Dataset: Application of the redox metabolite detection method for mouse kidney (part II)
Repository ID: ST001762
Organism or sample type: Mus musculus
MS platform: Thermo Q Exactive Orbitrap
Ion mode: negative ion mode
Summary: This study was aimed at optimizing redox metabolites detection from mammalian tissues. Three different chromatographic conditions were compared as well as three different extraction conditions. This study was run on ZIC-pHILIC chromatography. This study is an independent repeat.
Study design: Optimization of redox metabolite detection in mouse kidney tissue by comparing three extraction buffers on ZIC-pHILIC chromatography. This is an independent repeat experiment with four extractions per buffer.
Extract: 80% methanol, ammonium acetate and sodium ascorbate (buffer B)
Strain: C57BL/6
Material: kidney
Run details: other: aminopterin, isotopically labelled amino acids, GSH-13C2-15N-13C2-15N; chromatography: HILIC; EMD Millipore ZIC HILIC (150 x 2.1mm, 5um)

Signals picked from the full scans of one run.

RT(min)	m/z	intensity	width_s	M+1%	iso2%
10.31	229.083	9.7e4	12	-	-
10.31	198.954	9.0e4	24	-	-
10.31	231.135	7.8e4	16	-	-
10.31	267.092	7.4e4	14	-	-
10.31	301.152	7.1e4	12	-	-
10.33	364.986	1.0e5	13	-	-
10.35	172.958	5.0e5	15	-	-
10.35	133.014	3.2e5	7	-	-
10.35	391.004	2.0e5	10	-	-
10.35	259.130	1.8e5	13	-	-
10.35	260.089	1.7e5	14	11	-
10.35	156.943	1.6e5	15	-	-
10.35	154.948	7.5e4	15	-	-
10.37	260.999	1.0e5	10	-	-
10.39	266.088	7.0e5	14	-	-
10.39	261.029	4.8e5	17	-	-
10.39	319.115	4.0e5	12	12	-
10.39	239.034	3.7e5	12	7	-
10.39	695.091	2.8e5	9	23	5
10.39	267.073	2.0e5	13	-	-
10.39	188.020	1.5e5	20	-	-
10.39	281.126	1.5e5	11	-	-
10.39	230.015	1.3e5	13	-	-
10.39	425.018	1.2e5	10	-	-
10.39	283.141	1.1e5	12	-	-
10.39	120.012	1.1e5	15	-	-
10.39	306.989	1.1e5	9	-	-
10.39	361.126	1.1e5	12	-	-
10.39	297.009	9.3e4	8	-	-
10.39	355.089	8.2e4	24	-	-
10.39	539.067	7.8e4	13	-	-
10.39	172.025	7.7e4	24	-	-
10.39	182.964	7.3e4	32	-	-
10.40	233.078	2.6e5	14	10	-
10.40	301.105	1.3e5	10	17	-
10.40	429.152	9.4e4	11	-	-
10.42	231.028	5.7e5	12	-	-
10.42	115.003	3.3e5	9	-	-
10.42	96.977	2.3e5	9	-	-
10.42	246.073	1.6e5	12	-	-
10.42	304.068	1.5e5	12	-	-
10.42	347.121	1.4e5	12	-	-
10.42	148.991	1.3e5	13	-	-
10.42	510.041	1.3e5	7	-	-
10.42	86.025	1.3e5	22	-	-
10.42	385.063	1.3e5	10	-	-
10.42	114.020	1.0e5	22	-	-
10.42	333.106	8.6e4	9	-	-
10.42	541.083	8.3e4	10	-	-
10.44	236.988	1.6e5	7	-	-
10.44	423.055	1.3e5	9	-	-
10.44	467.000	1.0e5	8	32	-
10.46	488.059	4.9e5	8	11	-
10.46	407.024	3.8e5	7	19	-
10.46	275.125	2.9e5	11	18	-
10.46	525.051	1.8e5	8	15	-
10.46	227.033	1.4e5	9	-	-
10.46	303.013	1.4e5	11	-	-
10.46	244.976	1.3e5	17	-	-
10.46	158.010	9.8e4	15	-	-
10.46	347.004	9.6e4	8	-	-
10.46	325.078	8.4e4	12	-	-
10.46	116.983	7.7e4	48	-	-
10.46	564.977	7.6e4	9	-	-
10.46	195.969	7.4e4	11	-	-
10.46	280.978	7.4e4	8	-	-
10.46	219.062	7.2e4	11	-	-
10.46	577.060	7.0e4	12	-	-
10.48	276.084	3.6e5	14	-	-
10.48	400.990	1.6e5	12	-	-
10.48	336.994	1.3e5	8	-	-
10.48	355.016	1.3e5	9	-	-
10.48	622.072	1.2e5	12	23	-
10.48	381.091	1.1e5	14	-	-
10.49	282.065	6.1e5	14	27	5
10.49	174.004	3.7e5	17	-	-
10.49	291.012	3.6e5	20	-	-
10.49	261.007	3.5e5	13	-	-
10.49	379.033	3.0e5	12	9	-
10.49	316.937	2.2e5	7	-	-
10.49	287.136	2.2e5	13	-	-
10.49	112.004	1.9e5	15	-	-
10.49	415.010	1.8e5	6	-	-
10.49	288.997	1.4e5	16	-	-
10.49	102.020	1.3e5	15	-	-
10.49	329.005	1.2e5	9	-	-
10.49	136.962	1.1e5	9	-	-
10.49	297.956	1.1e5	7	-	-
10.49	444.033	1.1e5	19	-	-
10.49	369.032	1.0e5	10	-	-
10.49	210.008	9.1e4	17	-	-
10.49	380.044	7.8e4	11	-	-
10.53	304.008	3.9e5	11	-	-
10.53	230.997	3.9e5	20	-	-
10.53	194.039	2.5e5	28	-	-
10.53	161.994	2.2e5	17	-	-
10.53	140.017	1.8e5	13	-	-
10.53	715.985	1.5e5	9	-	-
10.53	141.009	1.1e5	13	-	-
10.53	379.008	9.9e4	10	-	-
